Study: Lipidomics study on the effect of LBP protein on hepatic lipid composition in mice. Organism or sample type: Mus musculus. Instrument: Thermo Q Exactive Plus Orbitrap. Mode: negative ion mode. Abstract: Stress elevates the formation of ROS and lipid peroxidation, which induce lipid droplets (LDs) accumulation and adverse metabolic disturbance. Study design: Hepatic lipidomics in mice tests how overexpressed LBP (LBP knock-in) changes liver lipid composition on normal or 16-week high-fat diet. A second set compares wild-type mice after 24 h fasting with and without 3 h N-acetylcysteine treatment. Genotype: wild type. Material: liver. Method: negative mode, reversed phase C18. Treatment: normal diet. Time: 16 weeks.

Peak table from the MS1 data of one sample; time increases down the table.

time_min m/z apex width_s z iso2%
7.71 745.5460 2.2e5 7 1 -
7.71 890.4467 8.0e4 8 1 -
7.71 385.9365 4.5e4 103 - -
7.71 515.8932 4.3e4 27 - -
7.71 536.8189 3.3e4 12 - -
7.73 964.4505 1.5e5 10 1 -
7.73 874.4806 1.1e5 8 1 -
7.73 1032.4371 1.0e5 8 1 -
7.73 656.8814 8.0e4 99 - -
7.73 892.5276 7.7e4 7 - -
7.73 1100.4256 6.8e4 7 - -
7.73 632.4904 6.6e4 5 - -
7.73 336.9393 4.8e4 61 - -
7.73 428.9590 3.6e4 12 - -
7.73 926.4419 3.5e4 5 - -
7.73 201.6237 3.4e4 7 - -
7.73 296.8881 3.3e4 8 - -
7.75 362.9385 1.6e5 164 - -
7.75 430.9252 7.0e4 130 - -
7.75 443.8626 5.3e4 161 - -
7.75 948.4227 4.8e4 7 - -
7.75 270.2137 4.5e4 60 - -
7.75 249.1477 3.6e4 19 - -
7.75 398.8515 3.4e4 74 - -
7.75 514.8162 3.4e4 19 - -
7.75 394.8500 3.3e4 10 - -
7.75 310.8552 3.2e4 9 - -
7.77 438.8709 4.0e4 24 - -
7.77 243.0857 3.7e4 115 - -
7.77 656.8108 3.3e4 11 - -
7.80 262.8780 7.9e4 108 - -
7.84 254.9372 6.5e4 45 - -
7.84 854.4901 6.2e4 12 - -
7.87 1055.4597 2.1e5 7 1 -
7.87 736.4882 2.1e5 7 - -
7.87 957.4389 1.9e5 5 1 29
7.87 1010.5305 1.6e5 10 1 -
7.87 1197.4465 1.6e5 7 - -
7.87 214.6293 1.6e5 7 - -
7.87 983.4577 1.6e5 12 1 54
7.87 1123.4422 1.6e5 5 - -
7.87 955.4825 1.4e5 5 - -
7.87 1025.4247 1.4e5 5 1 -
7.87 214.3849 1.4e5 5 - -
7.87 1093.4113 1.2e5 5 1 -
7.87 977.4630 1.1e5 5 - -
7.87 1191.4322 1.0e5 5 1 -
7.87 1009.4664 1.0e5 10 1 -
7.87 1051.4438 9.8e4 12 - -
7.87 1078.5186 8.8e4 7 - -
7.87 1119.4321 8.5e4 10 - -
7.87 1078.4575 8.1e4 8 - -
7.87 1265.4352 7.5e4 5 - -
7.87 457.3143 5.7e4 34 - -
7.87 228.9583 4.1e4 11 - -
7.89 942.4888 1.1e5 10 - -
7.89 506.3322 9.1e4 15 - -
7.89 469.0180 7.8e4 30 - -
7.89 1161.3974 6.3e4 5 - -
7.89 239.1271 6.1e4 48 - -
7.89 214.9508 5.8e4 66 - -
7.89 864.5258 5.3e4 8 - -
7.89 327.2517 5.1e4 53 - -
7.89 243.1946 5.0e4 52 - -
7.89 299.1843 4.9e4 31 - -
7.89 215.0635 4.8e4 32 - -
7.91 214.1430 4.8e4 74 - -
7.91 216.1302 3.3e4 31 - -
7.93 829.4785 2.0e5 7 - -
7.93 266.1494 1.1e5 27 - -
7.93 239.0906 6.8e4 27 - -
7.93 403.2617 4.3e4 27 - -
7.96 1028.5026 1.1e5 7 - -
7.96 257.2103 5.2e4 40 - -
7.96 298.9998 4.5e4 12 - -
7.96 449.3093 3.8e4 11 - -
7.98 1155.4785 1.7e5 5 1 -
7.98 211.8808 1.5e5 120 - -
7.98 220.8823 1.3e5 5 - -
7.98 1081.4727 1.2e5 7 - -
7.98 941.4821 1.2e5 11 - -
7.98 745.4799 7.2e4 29 - -
7.98 255.1220 5.5e4 25 - -
7.98 1149.4567 4.9e4 5 - -
7.98 370.8843 4.4e4 13 - -
7.98 252.7759 3.7e4 11 - -
8.00 842.5115 2.1e5 7 1 -
8.00 215.9857 5.6e4 10 - -
8.00 308.9139 5.5e4 30 - -
8.00 452.8454 4.3e4 10 - -
8.03 367.9040 1.8e5 244 - -
8.03 1105.4616 1.5e5 7 - -
8.03 963.4707 1.4e5 6 - -
8.03 959.4584 8.4e4 8 - -
8.03 390.8676 6.1e4 36 - -
8.03 1008.4379 6.1e4 7 - -
8.03 498.9121 5.6e4 10 - -
8.03 313.1997 5.1e4 10 - -
8.03 503.8785 4.6e4 37 - -
8.05 872.4618 2.4e5 11 1 -
8.05 694.4260 1.9e5 6 - -
8.05 208.3785 1.2e5 7 - -
8.05 1031.4565 1.2e5 7 - -
8.05 891.4717 1.2e5 6 - -
8.05 850.4797 1.1e5 7 - -
8.05 460.3273 7.6e4 48 - -
8.05 1002.4235 7.4e4 7 - -
8.05 219.8434 4.9e4 43 - -
8.05 279.8547 4.5e4 36 - -
8.05 275.1482 4.4e4 43 - -
8.07 664.4162 1.7e5 6 - -
8.07 940.4499 1.2e5 10 - -
8.07 719.4829 1.1e5 5 - -
8.07 504.8622 7.1e4 41 - -
8.07 271.1169 5.4e4 54 - -
8.07 269.1740 4.8e4 56 - -
8.07 217.1059 4.7e4 40 - -
8.10 634.8209 5.0e4 18 - -
8.12 239.0577 8.4e4 5 - -
8.12 909.5449 7.1e4 10 - -
8.12 660.8201 4.7e4 29 - -
8.12 420.9035 4.5e4 36 - -
8.12 333.9358 3.6e4 12 - -
8.14 769.4987 1.6e5 7 - -
8.14 790.5102 1.6e5 11 1 51
8.14 998.4838 1.2e5 7 1 -
8.14 1063.4902 1.2e5 5 - -
8.14 930.4982 1.1e5 10 1 -
8.14 301.5448 1.0e5 15 - -
8.14 926.4865 8.9e4 8 - -
8.14 895.5286 7.8e4 7 - -
8.14 1140.4759 5.9e4 8 - -
8.14 852.5058 5.7e4 8 - -
8.14 316.8726 5.4e4 40 - -
8.14 994.4766 4.3e4 10 - -
8.14 918.4931 4.1e4 7 - -
8.14 231.1220 4.0e4 18 - -
8.14 207.1008 3.7e4 39 - -
8.16 210.9478 1.8e5 39 - -
8.16 900.5708 1.2e5 7 1 -
8.16 1072.4895 1.1e5 11 1 -
8.16 1066.4734 9.2e4 10 - -
8.16 200.1352 7.7e4 10 - -
8.16 1134.4591 6.6e4 11 - -
8.16 269.0861 6.5e4 44 - -
8.16 214.9922 5.0e4 14 - -
8.16 200.1404 4.9e4 8 - -
8.16 231.0029 4.5e4 10 - -
8.16 942.4688 3.9e4 10 - -
8.16 225.0748 3.5e4 29 - -
8.19 854.4904 2.4e5 7 1 -
8.19 1054.5189 2.4e5 7 1 -
8.19 840.5268 1.7e5 7 1 38
8.19 922.4782 1.3e5 8 1 -
8.19 229.1063 8.3e4 70 - -
8.19 1048.5005 8.1e4 6 - -
8.19 356.9191 6.3e4 42 - -
8.19 298.9998 6.1e4 33 - -
8.19 982.5133 5.6e4 8 - -
8.19 486.3488 4.8e4 26 - -
8.19 323.1844 3.9e4 15 - -
8.21 862.5541 2.2e5 7 1 -
8.21 301.5386 1.5e5 17 - -
8.21 1122.5035 1.3e5 7 1 -
8.21 908.5121 1.1e5 7 - -
8.21 976.4994 7.6e4 6 - -
8.21 1116.4863 7.1e4 6 - -
8.21 1132.4632 6.3e4 8 - -
8.21 312.2241 5.6e4 26 - -
8.21 307.1894 5.2e4 32 - -
8.21 303.1426 4.8e4 10 - -
8.21 205.0237 4.1e4 136 - -
8.23 960.5143 2.5e5 7 1 -
8.23 1028.5026 1.5e5 7 - -
8.23 1096.4891 6.8e4 6 - -
8.23 341.2673 4.7e4 41 - -
8.23 289.1272 4.6e4 33 - -
8.23 214.0127 4.0e4 28 - -
8.23 289.8833 4.0e4 22 - -
8.23 203.0906 4.0e4 28 - -
8.26 872.4626 2.2e5 7 - -
8.26 758.4942 1.8e5 10 1 -
8.26 214.9982 1.2e5 121 - -
8.26 940.4502 1.1e5 5 - -
8.26 1008.4377 7.4e4 7 - -
8.26 241.1790 5.9e4 35 - -
8.26 498.8459 4.8e4 8 - -
8.26 527.3919 4.8e4 35 - -
8.26 297.1685 4.4e4 23 - -
8.26 513.3401 4.3e4 12 - -
8.28 556.8774 5.9e4 10 - -
8.28 566.8336 4.4e4 24 - -
8.30 820.5089 1.6e5 8 1 -
8.30 380.7114 5.6e4 5 - -
8.30 644.8470 4.4e4 5 - -
8.30 375.8753 4.3e4 22 - -
8.30 332.8575 4.0e4 14 - -
8.30 604.8688 3.8e4 5 - -
8.30 225.8955 3.7e4 11 - -
8.33 881.4725 1.8e5 7 - -
